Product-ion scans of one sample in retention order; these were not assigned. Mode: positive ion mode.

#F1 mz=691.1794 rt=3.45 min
(133.0853,100%), (177.1106,61%), (89.0610,49%), (459.2762,31%), (608.3973,30%), (569.3074,30%), (503.3026,29%), (309.1933,27%), (283.1731,25%), (564.3556,24%), (87.0463,23%), (627.3182,23%), (415.2548,23%), (327.2049,22%), (657.3495,22%), (525.2885,22%), (371.2231,21%), (547.3334,20%)

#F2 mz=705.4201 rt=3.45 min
(705.4100,100%), (133.0870,74%), (89.0614,56%), (608.3903,55%), (569.3138,42%), (177.1106,38%), (657.3755,32%), (437.2329,29%), (657.3505,29%), (614.3552,28%), (613.3434,28%), (521.3179,25%), (349.1809,25%), (175.1001,24%), (459.2809,24%), (371.2285,24%), (549.2775,23%), (283.1788,23%)

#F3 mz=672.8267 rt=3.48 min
(235.1089,100%), (133.0848,98%), (672.8177,77%), (89.0602,60%), (239.1415,39%), (547.3272,38%), (177.1147,38%), (236.1100,32%), (175.0879,31%), (613.3390,27%), (437.2299,26%), (87.0471,26%), (263.1002,25%), (228.1056,25%), (287.1445,24%), (201.1168,24%), (349.1774,24%), (327.1945,23%)

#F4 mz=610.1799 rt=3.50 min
(355.0712,100%), (610.1846,63%), (266.9987,40%), (281.0526,33%), (221.0837,22%), (400.9844,20%), (133.0861,8%), (89.0601,7%), (147.0675,7%), (73.0477,6%), (489.0550,5%), (415.0481,5%), (415.0281,5%), (326.9580,5%), (207.0348,5%), (577.1233,4%), (569.3045,4%), (371.2355,3%)

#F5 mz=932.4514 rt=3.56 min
(887.9197,100%), (788.8799,54%), (788.8557,43%), (838.3918,41%), (888.4111,34%), (801.3193,32%), (788.8200,32%), (838.4116,27%), (838.9272,22%), (829.3683,22%), (515.2282,22%), (628.3009,19%), (593.3959,18%), (878.9124,17%), (753.3317,16%), (419.2310,16%), (628.3328,14%), (133.0846,13%)

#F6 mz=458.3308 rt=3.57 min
(205.1471,100%), (147.0993,79%), (441.3035,78%), (329.1496,74%), (441.2769,62%), (103.0369,55%), (103.0783,50%), (383.2592,40%), (161.1114,37%), (59.0517,36%), (413.1664,30%), (405.1782,30%), (117.0934,28%), (263.1858,27%), (133.0897,25%), (187.0718,20%), (177.1123,20%), (73.0675,19%)

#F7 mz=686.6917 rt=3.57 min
(133.0864,100%), (89.0614,76%), (177.1148,43%), (283.1833,42%), (265.1624,33%), (525.2880,31%), (682.4144,30%), (677.8799,30%), (87.0429,26%), (357.0992,26%), (343.0105,25%), (175.0908,24%), (569.3269,22%), (564.3299,22%), (199.1233,19%), (195.1212,19%), (674.3745,18%), (657.3578,18%)

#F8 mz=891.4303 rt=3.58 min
(891.4327,100%), (235.1077,6%), (263.1043,3%), (852.9368,3%), (419.1570,3%), (333.1772,2%), (175.0861,2%), (226.1176,2%), (462.2170,2%), (508.1943,2%), (454.2613,2%), (639.2626,1%), (218.1492,1%), (804.0549,1%), (508.2295,1%), (401.1516,1%), (348.1179,1%), (332.1237,1%)

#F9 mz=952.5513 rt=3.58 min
(952.5640,100%), (415.2439,92%), (659.2803,66%), (559.2547,61%), (309.1961,45%), (177.1192,34%), (259.0920,21%), (945.3663,20%), (89.0624,18%), (582.3298,15%), (133.0901,15%), (133.0795,7%), (87.0584,6%)

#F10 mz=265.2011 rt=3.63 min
(59.0514,100%), (151.0732,78%), (57.0366,15%), (159.0803,14%), (117.0695,14%), (149.0192,12%), (145.0158,12%), (127.0412,11%), (91.0534,10%), (129.0708,9%), (191.1036,7%), (163.1126,6%), (131.0836,6%), (123.0788,6%), (121.0642,6%), (73.0628,3%), (125.0619,3%), (117.0856,3%)

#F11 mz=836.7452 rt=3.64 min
(836.7440,100%), (258.1461,9%), (830.7456,9%), (831.0765,7%), (831.4103,4%), (750.3895,4%), (426.2308,4%), (806.9266,3%), (487.2529,3%), (169.0973,3%), (706.8652,3%), (356.1559,3%), (652.3250,2%), (800.3712,2%), (442.2329,2%), (825.0722,2%), (815.4053,2%), (357.1467,2%)

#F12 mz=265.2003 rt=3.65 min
(59.0511,100%), (151.0750,89%), (117.0930,23%), (247.1338,18%), (127.0356,10%), (203.0036,10%), (201.0603,10%), (98.9878,9%), (93.0714,9%), (57.0405,7%), (224.0396,7%), (221.0938,7%), (73.0682,4%), (81.0710,3%), (159.0820,3%), (149.1294,3%), (149.0225,3%), (147.0856,3%)

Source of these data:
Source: Homo sapiens
Mass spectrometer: Q-Tof Premier
Study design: Serum metabolomics of human samples analysed by LC-MS on a Q-Tof Premier.
Run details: method: Q-Tof Premier; material: serum
Dataset: serum metabolomics
MassIVE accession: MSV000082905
